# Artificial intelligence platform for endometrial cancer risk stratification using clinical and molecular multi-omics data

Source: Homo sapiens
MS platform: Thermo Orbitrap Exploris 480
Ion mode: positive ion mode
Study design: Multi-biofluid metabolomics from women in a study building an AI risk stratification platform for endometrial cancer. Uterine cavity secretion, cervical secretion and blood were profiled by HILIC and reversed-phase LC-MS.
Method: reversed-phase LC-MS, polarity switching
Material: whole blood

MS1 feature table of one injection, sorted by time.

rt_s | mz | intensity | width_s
597 | 798.539 | 1.1e6 | 7
598 | 870.600 | 2.4e6 | 4
598 | 776.576 | 5.5e5 | 4
598 | 610.430 | 5.4e5 | 3
598 | 223.169 | 5.2e5 | 10
598 | 100.076 | 6.9e5 | 53
599 | 822.564 | 1.1e6 | 4
599 | 782.607 | 4.9e5 | 21
600 | 445.367 | 3.0e6 | 3
600 | 647.512 | 1.4e6 | 6
600 | 421.401 | 6.3e5 | 4
600 | 392.388 | 2.0e6 | 3
600 | 852.248 | 5.8e5 | 3
600 | 845.657 | 5.8e5 | 15
601 | 673.527 | 5.8e6 | 5
601 | 804.692 | 2.2e6 | 4
601 | 102.123 | 2.1e6 | 7
601 | 87.512 | 1.4e6 | 14
601 | 903.715 | 5.0e5 | 15
602 | 89.116 | 4.9e6 | 46
602 | 73.076 | 1.8e6 | 43
602 | 802.594 | 5.5e5 | 12
602 | 187.144 | 5.1e5 | 42
602 | 614.484 | 5.0e5 | 24
603 | 117.110 | 5.8e6 | 17
603 | 87.401 | 2.6e6 | 19
603 | 76.039 | 2.3e6 | 32
603 | 102.132 | 2.1e6 | 19
603 | 824.556 | 7.9e5 | 13
603 | 88.116 | 5.8e5 | 19
603 | 623.619 | 5.6e5 | 9
603 | 89.395 | 5.6e5 | 7
603 | 785.653 | 5.5e5 | 30
604 | 565.566 | 2.5e6 | 6
604 | 857.587 | 1.1e6 | 11
604 | 728.522 | 8.1e5 | 9
604 | 699.543 | 7.1e5 | 9
604 | 407.386 | 2.5e6 | 5
604 | 431.352 | 1.9e6 | 3
604 | 844.653 | 1.1e6 | 10
